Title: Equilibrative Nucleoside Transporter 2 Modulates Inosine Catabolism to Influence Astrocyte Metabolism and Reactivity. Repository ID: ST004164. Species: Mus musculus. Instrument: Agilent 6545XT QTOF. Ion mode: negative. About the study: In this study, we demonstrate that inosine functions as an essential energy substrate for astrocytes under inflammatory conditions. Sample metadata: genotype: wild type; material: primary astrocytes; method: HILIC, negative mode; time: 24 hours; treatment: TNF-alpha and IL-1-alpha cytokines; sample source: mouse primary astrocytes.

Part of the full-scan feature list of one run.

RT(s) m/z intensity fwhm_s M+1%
7 83.0 1.1e3 5 -
8 98.9 2.4e4 4 -
8 100.9 6.3e3 4 -
8 85.0 4.2e2 3 -
36 117.0 3.9e2 3 -
40 99.0 3.8e2 13 -
49 695.3 6.0e2 2 -
49 59.0 3.3e4 2 -
49 220.9 4.6e3 1 -
49 293.2 3.3e3 3 17
49 222.9 2.5e3 1 -
49 417.3 2.0e3 3 -
49 374.2 1.7e3 2 -
50 389.3 6.4e4 2 13
50 265.1 5.0e3 3 10
50 473.2 5.6e2 2 -
52 215.9 4.4e3 5 -
53 451.9 1.4e3 4 -
53 200.9 1.1e3 5 -
53 449.9 9.9e2 4 -
53 217.9 2.8e3 5 -
53 198.9 2.2e3 5 -
53 453.9 5.3e2 4 -
53 102.0 4.3e2 18 -
54 219.9 3.8e2 4 -
54 283.3 1.7e3 2 -
55 255.2 5.8e3 2 -
55 320.8 1.2e3 3 -
55 324.8 4.2e2 2 -
56 336.8 5.9e2 18 -
56 338.8 5.4e2 18 -
57 173.0 5.8e2 6 -
59 119.0 6.9e2 10 -
59 157.0 5.7e2 8 -
59 201.0 8.3e2 7 -
60 217.0 8.3e2 7 -
62 69.0 3.9e2 3 -
66 322.8 1.1e3 19 -
66 324.8 4.7e2 11 -
72 215.9 2.0e3 5 -
72 217.9 1.5e3 5 -
73 220.9 1.6e4 6 -
73 222.9 8.6e3 5 -
73 198.9 1.1e3 5 -
73 200.9 6.2e2 5 -
73 236.9 3.0e3 5 -
74 67.0 7.0e3 6 -
74 224.9 1.1e3 6 -
74 83.0 1.7e5 6 -
74 85.0 4.1e4 6 -
74 201.0 7.0e2 7 -
75 98.9 2.8e6 6 0
75 69.0 2.6e3 6 -
75 240.9 4.2e2 4 -
75 114.0 6.2e3 3 -
75 103.0 2.8e3 6 -
75 249.0 2.1e3 45 -
75 238.9 2.1e3 6 -
75 354.0 4.6e2 3 -
76 283.3 7.9e2 4 -
76 185.9 4.7e2 2 -
76 62.0 6.6e3 4 -
76 255.2 2.5e3 4 20
76 77.0 2.4e3 6 -
76 183.9 1.2e3 3 -
76 59.0 1.1e3 6 -
76 141.0 1.0e3 5 -
76 69.0 4.8e2 10 -
77 229.0 5.1e3 2 -
77 344.0 2.6e3 2 -
77 199.2 1.7e3 2 -
77 217.0 4.0e2 6 -
77 75.0 3.3e3 2 -
77 146.0 5.9e2 5 -
78 500.3 4.4e3 2 -
78 134.0 1.2e3 2 -
78 318.9 6.2e2 2 -
87 229.0 1.2e3 5 -
87 80.9 1.1e3 6 -
87 78.9 1.0e3 6 -
90 124.0 2.7e3 7 -
90 344.0 9.0e2 7 -
91 239.0 1.6e4 6 5
91 130.0 2.0e3 8 -
91 80.0 7.7e2 7 -
91 148.0 5.8e2 5 -
91 115.0 3.8e2 7 -
103 134.0 2.5e3 10 -
103 141.0 1.2e3 16 -
104 77.0 5.3e2 35 -
108 173.0 4.1e2 15 -
108 165.0 4.0e2 25 -
109 121.0 1.5e3 29 -
109 135.0 1.2e3 3 -
109 112.1 4.9e2 9 -
112 198.0 5.9e3 4 11
112 92.9 2.3e3 3 -
112 134.0 1.6e3 2 -
112 233.1 1.5e3 2 -
112 135.0 1.2e3 1 -
112 189.0 1.2e3 2 -
112 94.9 1.2e3 3 -
112 166.0 9.6e2 2 -
112 237.0 8.7e2 1 -
112 88.0 7.2e2 1 -
112 146.0 6.9e2 4 -
112 232.9 4.7e2 3 -
113 258.9 3.4e3 2 -
113 200.0 2.5e3 4 -
113 181.0 7.6e2 6 -
113 257.9 6.9e2 4 -
113 234.0 7.0e2 3 -
113 70.9 5.8e2 3 -
114 97.0 1.7e3 6 -
114 199.0 1.4e3 3 -
114 53.0 4.6e2 6 -
124 199.0 1.0e3 3 -
126 258.9 3.9e3 4 13
126 232.9 6.2e2 5 -
126 97.0 5.8e2 2 -
126 203.0 5.5e2 3 -
126 146.0 1.0e3 3 -
126 257.9 6.6e2 5 -
126 130.9 4.8e2 2 -
127 98.9 2.1e5 35 0
127 83.0 1.3e4 9 -
127 85.0 3.8e3 9 -
127 94.9 1.0e3 10 -
128 160.8 5.3e2 9 -
128 175.1 4.8e2 4 -
128 67.0 7.3e2 8 -
128 118.0 5.6e2 6 -
129 157.0 1.0e3 7 -
129 92.9 1.8e3 9 -
129 219.0 4.9e2 5 -
131 162.8 6.0e2 8 -
133 164.1 5.6e2 7 -
135 146.0 9.4e2 5 -
135 89.0 8.8e2 6 -
136 203.1 4.0e2 6 -
139 355.1 7.3e2 12 -
141 218.1 5.8e2 3 -
141 260.1 4.5e3 5 9
141 216.1 2.2e3 5 -
141 159.1 1.5e3 5 -
143 329.1 4.5e2 2 -
144 218.1 1.4e3 4 -
146 130.1 1.6e3 17 -
146 141.0 6.2e2 6 -
147 72.0 1.1e3 4 -
149 214.0 6.5e4 4 6
149 197.0 1.7e3 5 -
149 117.0 1.1e3 4 -
149 451.0 5.9e2 4 -
149 199.0 5.6e2 7 -
149 453.0 4.8e2 3 -
149 140.0 4.2e2 4 -
149 153.0 4.2e2 6 -
150 134.1 6.8e2 7 -
150 89.0 4.4e2 7 -
150 236.0 4.6e2 8 -
151 217.0 7.3e2 4 -
152 151.0 4.0e3 4 -
152 219.0 1.9e3 4 -
152 148.0 1.7e3 4 -
152 334.1 1.6e3 3 -
152 328.0 9.7e2 4 -
152 108.0 4.7e2 4 -
153 212.0 1.7e3 4 -
154 128.0 7.4e3 4 5
154 237.1 2.1e3 3 -
154 82.0 3.9e2 2 -
155 146.0 5.6e2 3 -
156 165.0 1.2e3 19 -
157 59.0 4.1e2 9 -
158 173.0 6.0e2 23 -
158 121.0 3.9e3 49 -
158 77.0 1.9e3 21 -
159 154.9 4.2e2 22 -
160 77.0 2.1e3 56 -
163 249.0 1.4e3 8 -
164 190.0 5.9e2 28 -
166 271.0 1.9e3 12 -
168 146.0 1.1e3 19 -
172 124.0 4.1e4 13 -
172 59.0 1.2e3 3 -
172 206.0 4.4e2 3 -
173 352.1 2.3e3 3 -
173 287.1 8.1e2 1 -
173 141.0 5.7e2 3 -
175 249.0 1.7e3 70 -
176 180.1 6.2e2 11 -
177 173.0 4.8e2 14 -
178 98.9 8.5e4 23 -
178 116.1 8.0e2 13 -
179 271.0 1.7e3 12 -
179 85.0 4.0e2 6 -
181 237.1 7.5e2 4 -
182 128.0 3.6e3 6 -
183 249.0 2.8e3 4 -
183 124.0 1.0e5 6 2
183 80.0 4.1e4 5 1
184 146.0 4.0e2 3 -
185 173.0 4.5e2 11 -
187 201.0 1.2e3 15 -
189 181.1 7.7e2 7 -
189 217.0 1.6e3 15 -
191 187.1 5.9e2 4 -
193 154.9 8.5e2 10 -
194 173.0 1.2e3 10 -
195 135.0 5.7e2 11 -
196 95.0 6.5e2 38 -
197 119.0 4.2e3 2 -
198 141.0 2.7e3 4 -
198 114.1 1.2e3 13 -
198 294.9 1.1e3 3 -
198 392.9 1.7e3 4 -
198 490.9 1.4e3 5 -
198 115.0 9.2e2 6 -
198 159.0 5.4e2 4 -
198 394.9 5.3e2 3 -
198 644.8 3.9e2 3 -
199 590.8 1.1e3 10 -
199 742.8 3.9e2 2 -
199 940.8 4.8e2 2 -
200 408.9 3.6e3 8 -
200 506.9 3.4e3 7 11
200 588.8 3.0e3 8 9
200 310.9 2.3e3 6 -
200 508.9 1.1e3 7 -
200 492.9 4.2e2 6 -
200 686.8 4.8e3 10 10
200 784.8 4.1e3 10 13
200 786.8 2.0e3 11 14
200 688.8 2.0e3 9 -
200 604.9 1.9e3 11 -
200 410.9 9.2e2 8 -
201 882.8 2.6e3 17 -
201 982.7 2.1e3 18 19
201 884.8 1.6e3 19 26
201 312.9 4.2e2 8 -
201 1078.7 1.3e3 14 30
201 606.9 7.5e2 10 -
202 980.7 2.9e3 17 27
202 1178.7 7.2e2 14 -
202 1176.7 6.4e2 16 43
202 883.8 4.8e2 14 -
203 159.0 1.6e4 28 -
203 1080.7 1.2e3 17 -
203 1276.7 4.3e2 19 -
205 745.9 2.7e3 22 -
205 1082.7 4.4e2 10 -
206 157.0 3.8e5 28 2
206 990.8 3.9e2 17 -
206 646.9 4.6e4 23 -
206 648.9 1.5e4 23 -
207 59.0 1.7e5 33 -
207 255.0 2.4e4 26 5
207 354.9 1.4e4 26 -
207 748.8 1.6e3 22 -
207 650.9 1.6e3 24 15
208 746.8 1.2e4 21 -
208 454.9 1.3e3 25 -
208 356.9 6.6e2 25 -
208 744.8 3.2e4 21 -
208 647.9 3.3e3 23 -
208 160.0 7.1e2 27 -
209 1038.8 2.7e3 20 -
209 61.0 7.4e2 32 -
209 942.8 3.8e3 21 -
210 844.8 7.6e3 21 13
210 352.9 9.7e4 26 -
211 452.9 1.8e4 25 -
211 1039.8 1.0e3 18 -
212 940.8 6.4e3 20 -
212 1139.8 4.1e2 17 -
213 842.8 1.6e4 21 -
213 1088.8 4.0e2 17 91
214 1237.7 4.3e2 17 -
214 1138.8 1.0e3 19 -
214 118.1 4.0e2 3 -
215 846.8 1.4e3 23 -
215 941.8 1.1e3 21 -
215 1186.7 3.8e2 16 104
216 257.0 2.5e3 27 -
216 843.8 1.8e3 22 -
216 453.9 1.2e3 25 -
216 1285.7 3.9e2 17 -
217 451.9 4.6e3 25 -
217 353.9 4.3e3 26 -
217 1137.8 6.2e2 19 -
218 548.9 4.4e4 25 7
218 60.0 2.2e3 33 -
218 1236.7 1.0e3 17 -
218 450.9 9.4e4 25 -
218 1040.8 2.0e3 20 25
218 943.8 6.8e2 20 -
219 944.8 8.3e2 22 -
219 1234.7 6.9e2 17 95
219 1334.7 5.4e2 16 -
219 552.9 1.0e3 27 -
219 1136.8 9.4e2 19 -
220 1284.7 3.9e2 11 -
220 355.9 9.1e2 26 -
221 88.0 1.0e3 8 -
221 108.0 4.1e2 2 -
224 1024.8 6.8e2 7 -
225 1022.8 1.1e3 5 26
225 728.9 7.2e3 5 11
225 826.9 5.0e3 4 12
225 924.8 2.0e3 5 -
225 670.8 4.1e2 4 -
225 866.8 3.9e2 5 -
226 434.9 3.2e4 4 5
226 337.0 3.1e4 4 5
226 532.9 1.3e4 4 -
226 630.9 1.1e4 4 8
226 534.9 2.7e3 4 10
226 239.0 1.8e4 3 4
226 516.9 1.3e4 2 -
226 614.9 1.0e4 2 -
226 712.9 7.2e3 2 -
226 810.9 4.0e3 1 -
226 616.9 2.1e3 1 -
226 518.9 1.9e3 2 -
226 812.9 1.7e3 1 -
226 908.9 1.3e3 2 -
227 321.0 4.3e4 2 4
227 419.0 3.3e4 2 5
227 501.0 2.0e4 2 -
227 599.0 1.1e4 2 -
227 681.0 1.0e4 1 10
227 696.9 6.7e3 1 -
227 503.0 1.4e3 1 -
227 403.0 6.0e4 2 5
227 665.0 2.0e4 2 9
227 583.0 1.7e4 2 -
227 763.0 7.5e3 2 -
227 845.0 4.1e3 2 -
227 926.9 2.0e3 2 22
227 585.0 1.5e3 2 -
228 141.0 7.9e5 6 3
228 223.0 8.4e4 5 -
228 485.0 4.0e4 4 6
228 567.0 3.3e4 4 8
228 747.0 1.4e4 2 11
228 829.0 6.6e3 3 13
228 911.0 3.0e3 3 19
228 1008.9 1.2e3 2 -
228 1017.0 4.0e2 3 -
228 649.0 4.1e4 4 9
228 993.0 2.0e3 3 23
228 1075.0 7.5e2 3 -
228 1157.0 5.0e2 2 -
228 1239.0 3.8e2 2 -
229 387.0 2.5e5 4 5
229 305.0 1.9e5 4 4
229 469.0 1.3e5 3 6
229 551.0 7.3e4 3 8
229 731.0 2.9e4 3 11
229 813.0 1.3e4 3 14
229 895.0 4.6e3 3 24
229 977.0 2.9e3 3 24
229 1059.0 1.2e3 3 30
229 985.0 6.3e2 2 -
229 1223.0 4.8e2 2 -
229 633.0 6.2e4 2 8
229 715.0 4.0e4 2 10
229 797.0 1.2e4 2 13
229 879.0 3.6e3 2 18
229 224.0 2.7e3 5 19
229 345.0 2.1e3 3 -
229 961.0 1.7e3 2 -
229 739.0 9.1e2 3 -
229 821.0 7.6e2 2 -
229 1141.0 7.6e2 2 -
229 1043.0 7.6e2 3 -
229 903.0 5.3e2 2 -
230 575.0 1.5e3 3 -
230 657.0 1.3e3 3 -
230 493.0 1.3e3 3 -
230 837.0 1.1e3 3 -
230 919.0 8.1e2 3 -
230 1001.0 6.6e2 3 -
230 509.0 5.8e2 3 -
230 97.0 4.3e2 4 -
230 411.0 2.6e3 4 -
230 591.0 1.7e3 4 -
230 673.0 1.3e3 4 -
230 755.0 1.2e3 4 -
230 263.0 1.1e3 12 -
230 427.0 9.1e2 4 -
230 852.9 7.0e2 4 -
230 934.9 6.2e2 4 -
231 345.0 2.5e3 2 -
231 329.0 1.9e3 5 -
231 181.0 9.9e2 5 -
231 509.0 9.6e2 4 -
231 770.9 8.8e2 4 -
231 525.0 6.4e2 2 -
